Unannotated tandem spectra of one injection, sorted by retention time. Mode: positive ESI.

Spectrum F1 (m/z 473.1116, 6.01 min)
172.1155, 100 / 116.0532, 95 / 215.0729, 5
211.0245, 4 / 157.8555, 4

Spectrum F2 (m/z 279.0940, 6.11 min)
149.0235, 100 / 279.0934, 97 / 219.0571, 21
201.0463, 4

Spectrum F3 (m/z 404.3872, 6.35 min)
404.3867, 100 / 204.0886, 14 / 387.0070, 11
91.9243, 10 / 95.0857, 8 / 79.9896, 6
97.8996, 6

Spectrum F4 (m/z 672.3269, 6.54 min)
268.0967, 100 / 314.1384, 41 / 286.1072, 31

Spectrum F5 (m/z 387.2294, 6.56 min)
268.0969, 100 / 286.1074, 35 / 314.1380, 13
327.1778, 7

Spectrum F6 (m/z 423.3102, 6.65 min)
382.4044, 100 / 259.2420, 31 / 177.1638, 21
189.1640, 10 / 135.1170, 8

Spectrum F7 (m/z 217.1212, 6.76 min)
161.0598, 100 / 217.1227, 36 / 139.0346, 7
159.0410, 5

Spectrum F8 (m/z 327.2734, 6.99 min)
95.0164, 100 / 77.0060, 31 / 327.2742, 26
118.0322, 11

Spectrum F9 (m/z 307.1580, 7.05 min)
229.0015, 100 / 307.1575, 60 / 214.9858, 43
213.0066, 30 / 257.0328, 29 / 255.0537, 25
247.0118, 25 / 239.0586, 19 / 225.0430, 18
197.0117, 16 / 241.0379, 16 / 232.9962, 16
230.9804, 11 / 198.9911, 10 / 267.0905, 10
283.0848, 7 / 252.0174, 7 / 248.9917, 6
210.9914, 6 / 275.0429, 5 / 95.0860, 5

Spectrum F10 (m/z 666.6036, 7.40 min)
171.0140, 100 / 155.0190, 22 / 391.3059, 22
153.0034, 20 / 643.5870, 17 / 194.0303, 5

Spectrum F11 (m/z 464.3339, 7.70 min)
464.3345, 100 / 352.3211, 35 / 324.3264, 17
392.3142, 9 / 374.3024, 4 / 128.0706, 2
137.0208, 1

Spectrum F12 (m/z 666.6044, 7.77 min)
171.0140, 100 / 155.0190, 21 / 391.3058, 18
153.0033, 15 / 643.5867, 14 / 311.2932, 6
194.0293, 5

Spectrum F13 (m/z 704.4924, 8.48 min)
241.1950, 100 / 173.1326, 27 / 401.2698, 11
174.1361, 6 / 133.1016, 5 / 563.4997, 4

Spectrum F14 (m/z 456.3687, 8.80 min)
171.0140, 100 / 197.0661, 45 / 433.3520, 29
155.0191, 17 / 153.0034, 17 / 179.0556, 11
85.0766, 6 / 194.0297, 4 / 137.0086, 4

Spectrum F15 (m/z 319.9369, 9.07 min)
296.9210, 100 / 273.8578, 100 / 256.8888, 69
255.8466, 55 / 238.8789, 50 / 226.8783, 38
232.9045, 34 / 244.8883, 30 / 250.9146, 21
222.8836, 20 / 215.8529, 17 / 278.9101, 16
233.8632, 15 / 182.8890, 15 / 319.9359, 15
139.9877, 14 / 314.9312, 14 / 199.8913, 12
228.8929, 12 / 294.9111, 12 / 198.8829, 12
296.8705, 12

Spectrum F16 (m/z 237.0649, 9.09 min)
172.9773, 100 / 161.0121, 79 / 179.0227, 63
84.9603, 47 / 154.9667, 24 / 131.9510, 20
125.9643, 19 / 149.9616, 19 / 133.0174, 16
126.9722, 15 / 190.9879, 15 / 83.9304, 12
202.0388, 11 / 195.9924, 11 / 85.9460, 9
154.9777, 9 / 113.9406, 8 / 151.0278, 7
140.9513, 7 / 119.9513, 5 / 144.9827, 5
131.9614, 5

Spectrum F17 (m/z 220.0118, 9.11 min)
132.9795, 100 / 163.0012, 84 / 178.9849, 79
134.9951, 73 / 104.9848, 68 / 153.0056, 59
150.9899, 37 / 102.9692, 36 / 196.9954, 34
128.9509, 20 / 155.9334, 15 / 176.0216, 13
169.9773, 10 / 84.9596, 9 / 220.0115, 9
146.9615, 9 / 161.0122, 9 / 137.9230, 9
148.9747, 8 / 104.9485, 7 / 155.9953, 7
179.0218, 7

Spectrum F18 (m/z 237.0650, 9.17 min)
172.9775, 100 / 161.0122, 73 / 179.0227, 58
84.9603, 40 / 154.9669, 25 / 131.9511, 19
125.9644, 19 / 149.9616, 15 / 190.9880, 15
126.9722, 14 / 133.0173, 14 / 83.9303, 10
195.9930, 9 / 85.9460, 9 / 202.0387, 9
151.0278, 7 / 113.9406, 6 / 140.9513, 6
143.9747, 6 / 119.9512, 5 / 144.9827, 5
102.9706, 4

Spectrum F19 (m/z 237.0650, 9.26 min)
161.0122, 100 / 179.0228, 78 / 172.9775, 70
84.9603, 60 / 133.0173, 19 / 154.9669, 18
131.9512, 13 / 125.9645, 12 / 149.9616, 11
190.9880, 11 / 202.0387, 9 / 126.9722, 9
83.9304, 8 / 151.0279, 8 / 195.9933, 6
140.9514, 5 / 102.9707, 5 / 115.0070, 5
85.9461, 5 / 113.9408, 5

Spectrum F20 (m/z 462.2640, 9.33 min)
161.9975, 100 / 163.9767, 24 / 357.2094, 20
125.9611, 14 / 151.9768, 14 / 89.9404, 12
107.9511, 12 / 133.9658, 8 / 149.9971, 6
375.2179, 6 / 131.9870, 6 / 113.9763, 5
90.9482, 5 / 176.0130, 4 / 339.1974, 4
307.2906, 4 / 206.0238, 4

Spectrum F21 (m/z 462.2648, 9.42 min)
161.9974, 100 / 163.9767, 26 / 151.9767, 17
107.9507, 15 / 357.2098, 15 / 133.9663, 11
125.9614, 11 / 89.9404, 11 / 90.9482, 9
176.0128, 6 / 131.9873, 6 / 113.9766, 5
375.2194, 5 / 149.9974, 4 / 206.0235, 4
307.2785, 4

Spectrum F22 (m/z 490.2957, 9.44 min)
161.9974, 100 / 163.9766, 31 / 151.9767, 14
107.9509, 11 / 133.9665, 10 / 89.9404, 10
90.9483, 6 / 125.9614, 6 / 206.0243, 6
149.9974, 6 / 131.9874, 5 / 115.9560, 5
113.9767, 4

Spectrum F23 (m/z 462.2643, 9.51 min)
161.9975, 100 / 163.9765, 25 / 151.9767, 15
107.9508, 12 / 357.2093, 11 / 133.9663, 10
125.9613, 10 / 89.9404, 9 / 149.9973, 7
90.9482, 6 / 113.9765, 4

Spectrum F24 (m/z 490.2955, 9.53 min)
161.9974, 100 / 163.9766, 32 / 151.9763, 16
133.9661, 10 / 107.9509, 9 / 125.9613, 8
89.9404, 8 / 90.9481, 7 / 116.9637, 6
113.9764, 5 / 149.9975, 4

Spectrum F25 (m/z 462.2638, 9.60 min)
161.9975, 100 / 163.9768, 28 / 151.9768, 17
107.9507, 12 / 125.9612, 10 / 133.9663, 9
357.2081, 9 / 89.9403, 9 / 149.9975, 7
90.9483, 6 / 206.0239, 6 / 113.9768, 6
116.9636, 4

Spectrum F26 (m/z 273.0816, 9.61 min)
215.0393, 100 / 156.9976, 94 / 197.0290, 94
116.9666, 43 / 273.0815, 31 / 142.9821, 23
171.0134, 16 / 137.0395, 15 / 80.9456, 10
98.9562, 7 / 179.0185, 6 / 154.9822, 5

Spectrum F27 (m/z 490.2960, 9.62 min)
161.9975, 100 / 163.9768, 31 / 151.9763, 15
107.9510, 12 / 125.9612, 11 / 133.9663, 8
89.9405, 8 / 131.9868, 7 / 149.9975, 7
206.0239, 6 / 90.9483, 6 / 115.9559, 6
113.9765, 5 / 307.3058, 4 / 224.0340, 4
116.9634, 4

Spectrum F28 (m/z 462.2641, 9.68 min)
161.9975, 100 / 163.9768, 32 / 151.9767, 19
107.9507, 15 / 133.9664, 11 / 125.9615, 10
357.2074, 9 / 89.9402, 9 / 131.9866, 7
90.9480, 7 / 113.9764, 6 / 149.9977, 5
206.0231, 5

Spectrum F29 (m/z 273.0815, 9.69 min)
156.9975, 100 / 215.0394, 97 / 197.0289, 92
116.9665, 42 / 273.0816, 26 / 171.0134, 23
142.9819, 18 / 137.0388, 18 / 80.9457, 11
154.9817, 9 / 98.9561, 7 / 81.0703, 6
138.9873, 4 / 139.9826, 4

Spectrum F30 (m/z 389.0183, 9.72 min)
172.1154, 100 / 116.0532, 85 / 88.0222, 35
203.9393, 11 / 307.3186, 11 / 307.3488, 7
307.2853, 6 / 265.0758, 5

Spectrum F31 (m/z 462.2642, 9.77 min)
161.9975, 100 / 163.9766, 26 / 151.9769, 18
125.9613, 13 / 107.9507, 12 / 133.9662, 11
90.9482, 8 / 89.9406, 7 / 357.2084, 6
149.9977, 6 / 113.9765, 5 / 176.0131, 5
116.9635, 5 / 131.9868, 5 / 206.0236, 4

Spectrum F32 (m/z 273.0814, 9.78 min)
215.0394, 100 / 156.9977, 99 / 197.0289, 94
116.9665, 37 / 273.0812, 34 / 171.0131, 25
142.9817, 24 / 137.0393, 11 / 80.9457, 9
154.9818, 8 / 98.9561, 7 / 179.0186, 5
81.0706, 5 / 255.1746, 4 / 185.0280, 4

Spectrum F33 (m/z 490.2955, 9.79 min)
161.9975, 100 / 163.9767, 32 / 151.9768, 18
107.9509, 12 / 133.9661, 11 / 89.9404, 10
125.9613, 10 / 149.9975, 7 / 90.9482, 6
113.9766, 6 / 307.3289, 5 / 116.9636, 5
131.9869, 5 / 307.2977, 4

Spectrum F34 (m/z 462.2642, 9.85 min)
161.9975, 100 / 163.9767, 28 / 151.9769, 15
107.9509, 12 / 125.9613, 11 / 133.9663, 11
149.9972, 6 / 90.9481, 6 / 89.9404, 5
113.9764, 5 / 357.2078, 5 / 206.0241, 4
307.3248, 4

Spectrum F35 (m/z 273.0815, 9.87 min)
215.0394, 100 / 156.9977, 100 / 197.0289, 93
116.9665, 43 / 273.0814, 31 / 171.0134, 26
142.9820, 24 / 80.9458, 12 / 154.9819, 10
137.0389, 10 / 179.0184, 5 / 98.9561, 5
185.0294, 4 / 139.9819, 4

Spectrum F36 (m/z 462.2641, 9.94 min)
161.9975, 100 / 163.9767, 25 / 151.9768, 17
107.9508, 14 / 133.9662, 12 / 125.9614, 11
90.9482, 7 / 89.9404, 6 / 116.9637, 5
115.9558, 5 / 149.9971, 5 / 307.3317, 5
357.2064, 4

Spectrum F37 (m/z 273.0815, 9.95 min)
215.0394, 100 / 197.0289, 93 / 156.9976, 92
116.9666, 42 / 273.0812, 31 / 171.0131, 23
142.9820, 21 / 137.0390, 10 / 154.9817, 9
80.9456, 9 / 98.9562, 6 / 179.0186, 5
81.0704, 5 / 138.9869, 5 / 185.0283, 4

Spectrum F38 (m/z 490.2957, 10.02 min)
161.9974, 100 / 163.9767, 27 / 151.9768, 20
107.9509, 14 / 133.9661, 13 / 125.9613, 9
90.9481, 7 / 113.9764, 7 / 307.3338, 6
89.9402, 5 / 307.3639, 5 / 307.2960, 4

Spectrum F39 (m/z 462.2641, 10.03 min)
161.9975, 100 / 163.9764, 23 / 151.9769, 18
107.9509, 11 / 133.9664, 11 / 125.9611, 8
357.2083, 6 / 149.9976, 6 / 89.9404, 6
206.0237, 5 / 113.9765, 4 / 131.9869, 4
115.9559, 4

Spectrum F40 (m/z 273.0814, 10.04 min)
215.0394, 100 / 197.0289, 90 / 156.9975, 88
116.9665, 36 / 273.0817, 27 / 171.0134, 22
142.9820, 19 / 80.9458, 11 / 137.0389, 8
98.9561, 6 / 154.9819, 6 / 185.0288, 5

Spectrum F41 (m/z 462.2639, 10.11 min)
161.9974, 100 / 163.9768, 24 / 151.9769, 16
107.9508, 14 / 125.9614, 13 / 133.9661, 10
89.9404, 8 / 90.9482, 7 / 113.9766, 6
206.0234, 6 / 149.9971, 5 / 116.9635, 5

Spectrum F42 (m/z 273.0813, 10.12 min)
215.0394, 100 / 156.9976, 89 / 197.0289, 85
116.9666, 38 / 273.0816, 30 / 142.9820, 23
171.0130, 21 / 137.0392, 11 / 80.9457, 11
154.9817, 9 / 81.0704, 5 / 98.9561, 5

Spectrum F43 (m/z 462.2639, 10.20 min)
161.9975, 100 / 163.9765, 26 / 107.9508, 17
151.9767, 17 / 125.9611, 11 / 133.9664, 9
89.9407, 8 / 206.0247, 6 / 149.9971, 6
307.3590, 5 / 131.9873, 5 / 113.9768, 4
307.3266, 4 / 90.9483, 4 / 224.0346, 4

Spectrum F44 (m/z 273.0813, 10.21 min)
156.9976, 100 / 215.0394, 95 / 197.0290, 89
116.9665, 36 / 273.0813, 30 / 142.9820, 21
171.0134, 21 / 80.9458, 9 / 154.9817, 8
137.0389, 6 / 98.9561, 5 / 179.0181, 5
139.9818, 4

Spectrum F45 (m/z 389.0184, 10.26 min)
172.1155, 100 / 116.0533, 70 / 88.0222, 32
307.3710, 12 / 307.3385, 6 / 110.8522, 4
333.9310, 4 / 181.1789, 4

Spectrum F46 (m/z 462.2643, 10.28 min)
161.9975, 100 / 163.9765, 30 / 151.9767, 18
107.9509, 17 / 125.9615, 12 / 133.9664, 12
89.9403, 10 / 90.9482, 7 / 149.9976, 6
116.9634, 6 / 307.3581, 6 / 113.9767, 6
357.2069, 5 / 131.9867, 5 / 307.3264, 5
224.0348, 4

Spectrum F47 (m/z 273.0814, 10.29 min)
215.0393, 100 / 197.0289, 93 / 156.9976, 90
116.9665, 41 / 273.0813, 32 / 171.0130, 24
142.9819, 21 / 80.9456, 11 / 154.9818, 11
137.0392, 7 / 98.9561, 6 / 228.1792, 5
138.9870, 4 / 179.0181, 4

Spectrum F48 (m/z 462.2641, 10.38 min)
161.9974, 100 / 163.9767, 27 / 151.9767, 16
107.9508, 15 / 125.9608, 11 / 133.9662, 10
89.9403, 9 / 131.9870, 7 / 90.9483, 7
113.9765, 7 / 307.3623, 6 / 149.9974, 5
357.2092, 4 / 116.9638, 4

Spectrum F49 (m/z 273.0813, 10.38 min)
215.0395, 100 / 156.9976, 96 / 197.0289, 95
116.9665, 42 / 273.0811, 30 / 142.9819, 25
171.0132, 20 / 154.9817, 8 / 137.0394, 8
80.9457, 7 / 179.0189, 5 / 185.0290, 5
228.1791, 4 / 139.9827, 4

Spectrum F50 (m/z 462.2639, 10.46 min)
161.9974, 100 / 163.9766, 24 / 151.9769, 16
107.9508, 14 / 125.9612, 12 / 133.9663, 12
89.9406, 9 / 90.9482, 7 / 115.9556, 6
113.9762, 5 / 149.9973, 5 / 176.0125, 4

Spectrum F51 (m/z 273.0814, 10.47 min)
215.0393, 100 / 156.9974, 99 / 197.0287, 95
116.9665, 41 / 273.0811, 30 / 142.9819, 22
171.0131, 19 / 80.9455, 10 / 154.9816, 9
137.0389, 7 / 228.1787, 6 / 98.9560, 5
179.0184, 5

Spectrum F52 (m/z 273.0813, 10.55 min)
197.0288, 100 / 215.0393, 99 / 156.9975, 95
116.9664, 41 / 273.0815, 31 / 171.0132, 24
142.9818, 20 / 80.9457, 10 / 137.0392, 10
154.9817, 8 / 228.1791, 6 / 81.0707, 5
98.9565, 5 / 179.0192, 5

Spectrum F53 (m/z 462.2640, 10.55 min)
161.9974, 100 / 163.9767, 26 / 151.9765, 16
107.9508, 15 / 133.9660, 10 / 89.9403, 9
125.9613, 9 / 113.9764, 6 / 224.0348, 5
357.2063, 5 / 149.9979, 4 / 131.9874, 4
116.9635, 4

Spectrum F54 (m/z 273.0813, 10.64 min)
156.9975, 100 / 215.0393, 94 / 197.0288, 90
116.9665, 36 / 273.0811, 30 / 142.9819, 23
171.0132, 22 / 80.9457, 11 / 137.0390, 8
154.9819, 6 / 81.0704, 6 / 228.1781, 5
138.9872, 5 / 179.0180, 5 / 98.9560, 4

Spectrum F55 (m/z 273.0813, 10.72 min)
215.0394, 100 / 156.9976, 91 / 197.0289, 90
116.9665, 35 / 273.0816, 29 / 171.0133, 22
142.9819, 19 / 80.9458, 9 / 137.0390, 9
154.9822, 8 / 98.9561, 5 / 228.1787, 5

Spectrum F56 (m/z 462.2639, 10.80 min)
161.9974, 100 / 163.9767, 28 / 151.9766, 17
107.9507, 13 / 133.9662, 10 / 125.9610, 9
89.9403, 7 / 90.9483, 7 / 149.9980, 5
113.9766, 5 / 206.0235, 4

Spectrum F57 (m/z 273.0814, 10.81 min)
156.9976, 100 / 215.0394, 96 / 197.0288, 94
116.9665, 40 / 273.0815, 34 / 142.9819, 25
171.0133, 23 / 80.9458, 11 / 154.9816, 9
137.0391, 8 / 179.0187, 8 / 98.9562, 6
81.0705, 6

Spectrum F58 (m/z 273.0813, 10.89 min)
156.9975, 100 / 215.0392, 95 / 197.0288, 95
116.9663, 42 / 273.0811, 32 / 142.9818, 20
171.0130, 20 / 80.9456, 9 / 137.0388, 8
154.9815, 8 / 98.9560, 6 / 179.0184, 6
81.0704, 5 / 138.9872, 5 / 255.1750, 5

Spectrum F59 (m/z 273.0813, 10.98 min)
215.0394, 100 / 156.9976, 94 / 197.0289, 91
116.9664, 42 / 273.0809, 31 / 171.0133, 24
142.9821, 24 / 154.9820, 8 / 80.9455, 8
137.0390, 7 / 179.0186, 5 / 228.1788, 4

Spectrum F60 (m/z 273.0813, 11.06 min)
156.9975, 100 / 197.0288, 100 / 215.0393, 99
116.9664, 43 / 273.0814, 33 / 171.0134, 25
142.9819, 23 / 80.9457, 11 / 154.9817, 10
137.0390, 7 / 179.0181, 5 / 228.1783, 5
98.9559, 5 / 168.9971, 4 / 138.9870, 4
185.0287, 4

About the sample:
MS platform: Q-Exactive
Study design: Non-targeted MS/MS screening of three Pseudomonas isolates from agricultural soils that produce surfactant molecules. Cultures of each strain were analysed, apparently at different conditions or extraction types, alongside blanks and a QC.
Run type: pooled QC
Study: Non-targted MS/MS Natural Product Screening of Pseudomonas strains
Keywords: Natural Product Discovery, Pseudomonas, MS/MS
Repository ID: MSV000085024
